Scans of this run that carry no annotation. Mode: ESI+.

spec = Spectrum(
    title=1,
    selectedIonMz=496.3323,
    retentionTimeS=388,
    msms={496.331: 100, 493.812: 6, 480.260: 10, 451.022: 8, 449.181: 5, 373.222: 6, 352.221: 5, 341.941: 5, 314.274: 11, 288.083: 5, 251.129: 6, 225.109: 6, 215.148: 5, 206.007: 6}
)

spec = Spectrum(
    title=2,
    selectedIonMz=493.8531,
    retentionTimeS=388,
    msms={470.769: 74, 444.233: 86, 401.677: 56, 347.281: 68, 343.036: 44, 313.275: 48, 288.188: 44, 251.128: 64, 178.008: 76, 134.931: 46, 126.144: 52, 124.072: 50, 117.091: 100, 93.067: 58}
)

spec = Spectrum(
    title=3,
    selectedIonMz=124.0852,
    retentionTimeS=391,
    msms={124.089: 100, 97.076: 4}
)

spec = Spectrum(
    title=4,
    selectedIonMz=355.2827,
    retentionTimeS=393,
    msms={355.279: 100, 332.298: 10, 322.153: 8, 313.125: 9, 312.082: 6, 303.282: 9, 295.049: 6, 279.237: 8, 221.193: 6, 202.089: 8, 151.983: 9, 143.003: 6, 126.009: 8, 90.977: 6}
)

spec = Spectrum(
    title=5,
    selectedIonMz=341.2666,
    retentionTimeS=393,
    msms={341.265: 100, 339.110: 13, 326.281: 5, 323.234: 5, 300.972: 4, 299.157: 6, 255.236: 6, 234.049: 7, 225.086: 6, 222.939: 7, 221.111: 8, 215.066: 10, 184.073: 7, 89.058: 7}
)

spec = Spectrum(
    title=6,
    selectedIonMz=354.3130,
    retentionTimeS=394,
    msms={350.307: 88, 338.245: 76, 331.301: 71, 317.223: 71, 288.921: 59, 231.208: 71, 196.961: 59, 168.035: 73, 158.927: 73, 140.898: 100, 132.089: 85, 109.061: 63, 90.974: 63, 77.004: 63}
)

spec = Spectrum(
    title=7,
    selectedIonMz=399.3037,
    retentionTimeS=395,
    msms={387.021: 83, 380.978: 55, 379.004: 62, 367.002: 100, 365.302: 66, 354.006: 55, 335.989: 64, 264.271: 70, 203.964: 81, 199.071: 62, 169.018: 66, 115.971: 100, 113.958: 57, 91.053: 53}
)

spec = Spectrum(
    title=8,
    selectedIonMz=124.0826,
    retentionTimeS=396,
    msms={124.086: 100, 97.101: 4, 84.960: 6, 83.033: 6}
)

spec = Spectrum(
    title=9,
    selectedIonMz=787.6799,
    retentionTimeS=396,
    msms={784.077: 9, 743.167: 11, 664.855: 9, 634.933: 9, 524.510: 15, 470.217: 12, 456.185: 10, 455.931: 9, 440.961: 8, 345.219: 9, 184.073: 100, 175.077: 8, 168.034: 9, 125.001: 9}
)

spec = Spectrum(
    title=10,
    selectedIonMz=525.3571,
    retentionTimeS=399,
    msms={525.353: 90, 522.813: 10, 509.425: 13, 422.276: 10, 421.270: 23, 410.090: 10, 354.305: 18, 342.297: 20, 341.305: 100, 260.050: 11, 155.016: 14, 133.084: 11, 117.091: 14, 89.059: 30}
)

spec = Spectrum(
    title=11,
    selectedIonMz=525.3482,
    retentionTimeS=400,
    msms={525.352: 100, 509.394: 6, 421.291: 7, 421.267: 9, 342.310: 9, 341.305: 40, 339.292: 5, 327.204: 7, 260.040: 6, 186.123: 7, 140.069: 5, 133.077: 5, 106.047: 5, 88.043: 6}
)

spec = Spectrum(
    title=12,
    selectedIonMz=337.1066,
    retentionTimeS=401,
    msms={337.105: 100, 313.000: 4, 312.137: 3, 279.211: 4, 253.196: 4, 251.159: 3, 247.164: 3, 236.078: 2, 230.868: 4, 165.071: 3, 135.006: 3, 111.081: 5, 80.948: 3}
)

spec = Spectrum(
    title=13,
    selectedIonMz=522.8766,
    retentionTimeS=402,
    msms={513.123: 27, 509.409: 29, 342.293: 33, 341.309: 100, 327.197: 38, 269.152: 32, 233.181: 36, 217.135: 37, 215.150: 43, 186.124: 43, 175.133: 34, 131.068: 32, 119.098: 34, 117.091: 29}
)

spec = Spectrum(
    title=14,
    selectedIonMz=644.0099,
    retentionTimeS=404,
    msms={644.015: 100, 640.943: 7, 625.570: 7, 593.059: 7, 553.295: 8, 507.206: 7, 500.235: 8, 500.091: 7, 405.260: 9, 399.214: 6, 380.358: 8, 283.963: 7, 274.088: 7, 239.141: 7}
)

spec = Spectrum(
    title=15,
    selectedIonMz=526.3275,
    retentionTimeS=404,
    msms={509.395: 12, 509.307: 16, 508.306: 11, 421.272: 35, 421.230: 11, 393.233: 12, 343.317: 14, 342.305: 26, 341.304: 100, 259.138: 12, 173.025: 21, 89.059: 26, 88.031: 11, 85.105: 13}
)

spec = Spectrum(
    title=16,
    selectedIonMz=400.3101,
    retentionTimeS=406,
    msms={394.330: 83, 378.006: 75, 377.971: 65, 337.993: 100, 326.138: 68, 316.942: 65, 308.977: 63, 254.123: 65, 212.990: 68, 204.104: 70, 180.098: 63, 135.972: 70, 108.055: 98, 90.977: 63}
)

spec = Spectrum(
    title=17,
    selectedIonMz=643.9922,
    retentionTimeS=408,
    msms={539.404: 92, 519.019: 63, 508.508: 66, 496.800: 63, 341.118: 100, 337.090: 66, 314.078: 61, 283.111: 66, 275.082: 79, 271.272: 95, 264.927: 68, 212.906: 68, 173.102: 61, 141.036: 89}
)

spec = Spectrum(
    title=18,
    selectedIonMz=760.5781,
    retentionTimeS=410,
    msms={760.577: 19, 758.577: 3, 757.572: 3, 710.020: 4, 698.132: 2, 492.894: 2, 446.242: 3, 423.445: 4, 204.084: 2, 185.075: 8, 184.073: 100, 184.034: 4, 129.077: 3, 117.997: 3}
)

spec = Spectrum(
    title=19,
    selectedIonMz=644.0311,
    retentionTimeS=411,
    msms={641.511: 95, 573.385: 55, 443.079: 100, 402.141: 60, 384.866: 52, 355.128: 67, 337.109: 80, 317.055: 60, 304.915: 85, 285.940: 80, 283.964: 75, 222.945: 52, 125.030: 100, 101.058: 60}
)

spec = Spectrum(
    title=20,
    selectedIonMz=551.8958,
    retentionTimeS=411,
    msms={487.292: 74, 462.247: 72, 461.069: 64, 393.005: 66, 298.357: 56, 285.951: 58, 285.178: 54, 262.931: 54, 233.177: 74, 186.121: 80, 177.040: 64, 175.132: 60, 117.090: 100, 81.032: 54}
)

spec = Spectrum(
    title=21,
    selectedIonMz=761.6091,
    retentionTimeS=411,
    msms={759.454: 4, 758.603: 4, 737.609: 4, 717.410: 3, 709.092: 6, 657.709: 3, 600.862: 4, 530.895: 6, 529.272: 3, 300.304: 3, 186.083: 7, 185.071: 5, 184.073: 100, 175.948: 4}
)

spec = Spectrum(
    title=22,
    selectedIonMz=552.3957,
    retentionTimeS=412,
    msms={550.624: 100, 544.351: 17, 543.851: 25, 451.228: 19, 387.249: 19, 383.304: 19, 377.197: 24, 300.231: 25, 283.143: 21, 262.849: 19, 244.169: 21, 216.147: 22, 138.885: 29, 117.090: 19}
)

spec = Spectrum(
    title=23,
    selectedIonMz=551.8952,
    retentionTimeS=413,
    msms={544.380: 48, 507.782: 48, 452.132: 47, 376.200: 47, 375.293: 48, 331.222: 64, 244.166: 100, 215.139: 81, 209.995: 45, 184.108: 50, 175.130: 52, 148.029: 50, 99.084: 45, 81.031: 81}
)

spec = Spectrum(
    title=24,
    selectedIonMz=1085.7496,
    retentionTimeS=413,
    msms={1085.763: 100, 1036.462: 7, 902.681: 7, 874.884: 6, 857.501: 6, 681.130: 5, 576.941: 5, 487.340: 7, 479.238: 6, 336.935: 7, 323.129: 6, 200.150: 6, 184.076: 9, 175.133: 7}
)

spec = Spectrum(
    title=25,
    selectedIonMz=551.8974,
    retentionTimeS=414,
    msms={549.297: 77, 542.204: 46, 451.281: 46, 369.341: 43, 341.182: 54, 319.190: 45, 290.106: 46, 266.112: 55, 215.146: 88, 186.125: 69, 175.136: 100, 117.071: 45, 110.931: 51, 81.028: 71}
)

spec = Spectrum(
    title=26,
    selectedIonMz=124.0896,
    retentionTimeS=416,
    msms={124.087: 100, 107.058: 1, 84.042: 1, 77.050: 2}
)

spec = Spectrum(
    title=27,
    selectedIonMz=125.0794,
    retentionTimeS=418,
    msms={103.059: 80, 102.972: 76, 84.958: 100, 81.070: 43}
)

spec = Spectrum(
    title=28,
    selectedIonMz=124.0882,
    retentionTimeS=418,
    msms={124.087: 100, 116.969: 4, 115.962: 3, 108.064: 4, 98.986: 5, 84.047: 4}
)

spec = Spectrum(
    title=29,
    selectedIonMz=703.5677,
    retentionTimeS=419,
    msms={703.573: 28, 644.012: 18, 643.597: 6, 633.466: 6, 572.338: 6, 566.567: 11, 311.257: 6, 195.119: 6, 185.079: 11, 184.072: 100, 184.039: 10, 125.002: 6, 86.094: 5, 77.967: 8}
)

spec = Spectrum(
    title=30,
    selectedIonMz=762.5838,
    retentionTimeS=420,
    msms={760.641: 7, 760.586: 25, 760.482: 8, 758.586: 3, 591.551: 4, 239.145: 3, 216.914: 3, 190.067: 4, 186.042: 3, 185.075: 12, 185.052: 5, 184.073: 100, 135.002: 4, 124.997: 4}
)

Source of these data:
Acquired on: impact
This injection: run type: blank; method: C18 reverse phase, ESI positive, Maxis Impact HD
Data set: Malawi Legume Study
